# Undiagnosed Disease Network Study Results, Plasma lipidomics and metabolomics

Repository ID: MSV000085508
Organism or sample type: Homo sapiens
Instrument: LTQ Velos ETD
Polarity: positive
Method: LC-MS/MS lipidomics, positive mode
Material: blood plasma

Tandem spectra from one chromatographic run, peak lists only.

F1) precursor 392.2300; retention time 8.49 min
97.0263  12%, 99.0491  15%, 113.0251  28%, 115.0803  12%, 123.1261  12%, 149.0191  19%, 157.0540  22%, 279.2142  19%, 280.1110  19%, 329.2650  13%, 332.2403  11%, 336.3148  56%, 354.3207  30%, 356.3632  12%, 357.2220  23%, 373.4341  25%, 374.3087  100%, 375.1651  90%

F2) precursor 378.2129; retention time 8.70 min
97.1312  20%, 99.1284  41%, 101.1183  19%, 111.0643  17%, 112.9878  23%, 115.0362  31%, 123.0792  26%, 141.1172  13%, 155.1250  13%, 157.0054  23%, 195.1649  15%, 248.1138  29%, 318.2827  20%, 319.2614  11%, 343.0027  33%, 359.3988  15%, 360.2664  86%, 361.2215  100%

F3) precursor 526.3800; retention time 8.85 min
184.0736  64%, 185.0957  27%, 186.0850  18%, 283.3190  3%, 327.2766  3%, 506.4914  5%, 507.4506  15%, 508.4295  100%, 509.4105  36%, 526.3723  15%

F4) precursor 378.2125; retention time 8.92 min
95.1276  12%, 99.0678  50%, 101.1166  20%, 111.0309  26%, 113.0885  23%, 115.0318  26%, 123.0792  26%, 139.0900  14%, 141.1698  23%, 155.1622  11%, 157.0722  46%, 171.1467  12%, 195.1154  15%, 248.2059  32%, 318.0916  19%, 343.2899  16%, 360.2646  84%, 361.1747  100%

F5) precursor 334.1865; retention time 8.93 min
99.1070  25%, 101.1400  23%, 109.1024  12%, 111.1252  11%, 115.0904  20%, 123.1192  17%, 141.0998  17%, 149.1669  16%, 157.1306  13%, 167.1336  9%, 169.1646  21%, 171.1989  27%, 215.2596  14%, 243.1788  9%, 271.2659  9%, 299.1335  12%, 316.2484  72%, 317.2066  100%

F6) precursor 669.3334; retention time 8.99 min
123.0418  5%, 181.0264  17%, 181.0837  3%, 189.0314  3%, 195.0422  9%, 245.0942  7%, 283.1096  13%, 283.2642  4%, 311.2949  5%, 313.1205  30%, 339.1734  3%, 353.1884  4%, 369.1831  100%, 383.1983  4%, 501.1425  5%, 557.2075  59%, 613.2698  100%, 669.3292  47%

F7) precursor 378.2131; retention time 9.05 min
97.1176  36%, 99.1361  49%, 101.1136  23%, 111.0824  26%, 113.1376  25%, 115.0848  33%, 123.0402  25%, 141.1054  23%, 142.0992  16%, 155.1652  17%, 157.0999  41%, 171.1004  15%, 248.1481  38%, 342.3267  19%, 343.2230  35%, 359.3405  16%, 360.2644  86%, 361.3017  100%

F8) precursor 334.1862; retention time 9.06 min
97.0701  36%, 99.0813  29%, 101.0635  27%, 109.1357  18%, 113.1345  16%, 115.0933  24%, 123.1353  9%, 131.1255  9%, 148.9887  11%, 157.0599  17%, 167.1177  20%, 169.1915  27%, 171.0601  21%, 215.2350  34%, 257.2457  9%, 299.1895  28%, 316.3134  48%, 317.2146  100%

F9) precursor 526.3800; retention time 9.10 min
184.0322  30%, 185.0404  10%, 186.0598  4%, 506.5756  4%, 507.4115  100%, 508.3724  73%

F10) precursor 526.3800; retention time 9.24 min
184.0559  26%, 185.0532  9%, 186.0318  5%, 506.4934  4%, 507.4439  53%, 508.4077  100%, 509.3981  2%

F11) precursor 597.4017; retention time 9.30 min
219.1569  100%, 524.0968  6%, 578.6737  3%, 579.6519  12%, 580.3658  17%

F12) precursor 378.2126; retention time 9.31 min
97.0557  35%, 101.0359  27%, 111.1298  20%, 113.1052  21%, 115.0655  42%, 123.0277  31%, 131.0793  13%, 157.0859  55%, 195.0383  11%, 248.1902  34%, 290.3491  11%, 311.2502  13%, 318.2386  21%, 342.0637  16%, 343.2079  26%, 359.3947  25%, 360.2379  100%, 361.1385  90%

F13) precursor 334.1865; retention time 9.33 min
97.0865  29%, 101.0933  26%, 109.1105  13%, 113.0566  28%, 115.1168  26%, 123.0938  13%, 127.0704  14%, 149.1778  17%, 157.1384  28%, 169.1164  25%, 171.0805  23%, 215.2549  24%, 271.2235  10%, 274.2740  15%, 299.1404  31%, 306.2412  11%, 316.3148  61%, 317.1534  100%

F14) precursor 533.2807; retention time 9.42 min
445.4933  14%, 473.4438  14%, 497.5225  27%, 514.4877  14%, 515.4762  100%, 516.3423  22%, 524.9691  17%

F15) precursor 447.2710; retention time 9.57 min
97.0654  11%, 99.0486  13%, 113.0296  11%, 115.0646  12%, 123.0438  15%, 141.1530  12%, 157.0069  12%, 169.0531  23%, 318.1987  27%, 371.1258  10%, 385.2120  10%, 388.2337  10%, 403.2169  30%, 412.6623  11%, 413.3326  24%, 429.3689  19%, 430.4719  61%, 431.1899  100%

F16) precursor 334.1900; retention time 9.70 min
97.1054  31%, 99.1283  16%, 101.1193  38%, 111.1192  19%, 113.0452  34%, 115.1566  32%, 123.1337  12%, 149.1638  16%, 157.0649  22%, 169.1027  30%, 171.1822  25%, 215.0394  15%, 274.1662  17%, 276.0797  16%, 288.3415  13%, 299.2426  30%, 316.2395  73%, 317.2036  100%

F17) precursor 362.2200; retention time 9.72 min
97.0853  17%, 101.0529  10%, 113.0698  16%, 115.0994  10%, 123.1643  7%, 137.0878  4%, 141.1264  6%, 153.1995  4%, 157.1510  11%, 232.2665  7%, 285.1851  7%, 299.2591  9%, 302.2825  12%, 317.2487  8%, 327.1341  13%, 343.6863  12%, 344.3748  32%, 345.2235  100%

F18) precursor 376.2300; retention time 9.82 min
97.0494  10%, 99.0639  30%, 109.1089  4%, 111.0925  5%, 112.9977  9%, 115.0622  7%, 123.0889  6%, 141.1549  8%, 157.0574  48%, 169.0870  8%, 299.2170  9%, 313.1112  4%, 316.2057  9%, 331.2153  5%, 341.0848  39%, 357.2384  7%, 358.2642  22%, 359.1579  100%

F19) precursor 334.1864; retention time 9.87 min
99.0593  16%, 109.0999  17%, 113.1551  17%, 115.0209  15%, 139.1028  9%, 149.1252  20%, 157.1198  18%, 165.1403  12%, 167.1363  10%, 169.2164  27%, 171.1727  23%, 215.1747  23%, 257.1252  11%, 271.1762  16%, 274.1412  11%, 299.2393  18%, 316.2021  58%, 317.1859  100%

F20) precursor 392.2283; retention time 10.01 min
97.0591  10%, 99.1353  20%, 111.1413  13%, 113.1289  33%, 115.1153  11%, 127.1559  10%, 149.0300  35%, 150.0475  14%, 157.0607  20%, 167.0695  14%, 169.1319  8%, 262.2454  11%, 279.2517  28%, 280.1809  26%, 332.2733  15%, 357.2967  33%, 374.3246  61%, 375.1823  100%

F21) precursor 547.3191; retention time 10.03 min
329.1746  6%, 343.2174  7%, 359.0199  8%, 417.2270  22%, 433.2398  9%, 447.3767  6%, 459.2116  13%, 473.3283  6%, 485.3750  6%, 487.2379  30%, 489.2924  16%, 501.3994  9%, 503.4174  10%, 511.4380  10%, 512.3505  9%, 528.7679  52%, 529.4828  100%, 530.4821  49%

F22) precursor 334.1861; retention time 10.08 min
97.0580  26%, 99.1006  21%, 109.1308  12%, 111.0964  13%, 113.1086  13%, 123.0680  9%, 149.0285  18%, 157.0796  13%, 167.1032  15%, 169.1751  17%, 171.1524  25%, 204.1520  9%, 215.2054  12%, 274.1405  8%, 299.0974  17%, 306.2212  7%, 316.2757  53%, 317.1620  100%

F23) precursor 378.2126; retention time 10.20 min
85.0892  10%, 97.1231  33%, 99.0525  62%, 111.1271  20%, 113.0552  26%, 115.1306  21%, 123.0853  22%, 125.1602  11%, 141.1323  23%, 157.0229  46%, 159.0475  13%, 248.1673  23%, 314.9667  10%, 318.2839  31%, 343.2618  18%, 360.2914  72%, 361.1826  87%, 378.2069  100%

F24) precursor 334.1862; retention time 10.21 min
101.0198  27%, 109.0887  15%, 111.1268  16%, 113.1439  24%, 115.0683  24%, 131.0931  11%, 149.1523  15%, 157.1819  26%, 167.1418  19%, 169.1982  30%, 171.1226  25%, 203.2138  9%, 215.1598  11%, 270.9963  10%, 274.2259  9%, 299.1188  15%, 316.2572  59%, 317.1684  100%

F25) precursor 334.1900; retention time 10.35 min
97.1112  21%, 101.1351  25%, 109.0972  10%, 111.0243  10%, 113.1295  21%, 115.0934  24%, 131.1384  16%, 149.1080  12%, 157.1405  21%, 167.1015  16%, 169.0428  14%, 171.1325  14%, 215.1658  16%, 257.1273  8%, 274.2658  13%, 299.2527  15%, 316.2580  54%, 317.1545  100%

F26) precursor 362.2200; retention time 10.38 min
95.1293  5%, 97.1315  13%, 99.0767  15%, 101.0983  7%, 111.0819  8%, 113.0461  14%, 115.1546  11%, 123.0434  9%, 132.1761  8%, 157.1265  11%, 232.2125  5%, 271.1346  6%, 299.0981  6%, 302.1665  11%, 317.1460  6%, 327.2170  9%, 344.2890  27%, 345.1500  100%

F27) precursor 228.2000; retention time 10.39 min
97.1058  3%, 109.1150  3%, 129.1343  2%, 151.1443  3%, 170.1322  2%, 175.1687  38%, 193.1550  89%, 210.2396  19%, 211.1712  100%

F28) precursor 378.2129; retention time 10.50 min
97.0618  47%, 99.0951  59%, 101.0914  24%, 111.1301  19%, 113.1099  39%, 115.0702  37%, 123.1025  25%, 141.1664  24%, 157.0512  46%, 159.0367  14%, 248.1671  27%, 318.1984  31%, 319.3324  15%, 320.2766  14%, 343.2765  34%, 359.3369  16%, 360.2842  100%, 361.2609  94%

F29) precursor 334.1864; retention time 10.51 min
97.0794  16%, 99.0493  14%, 101.0175  15%, 109.0933  12%, 115.0786  14%, 149.1142  14%, 157.1005  13%, 165.1614  9%, 169.0707  23%, 171.1122  18%, 204.0767  8%, 215.2419  17%, 252.3063  10%, 274.2000  8%, 299.1971  19%, 306.3147  8%, 316.1800  45%, 317.1628  100%

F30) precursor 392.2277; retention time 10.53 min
97.0081  14%, 99.0959  19%, 113.0074  44%, 114.1434  12%, 127.1154  12%, 148.9574  55%, 150.0001  28%, 157.1072  25%, 262.1950  12%, 279.3314  17%, 280.1603  39%, 329.1953  11%, 332.1754  11%, 356.3503  12%, 357.1874  25%, 373.3312  22%, 374.2692  74%, 375.1288  100%
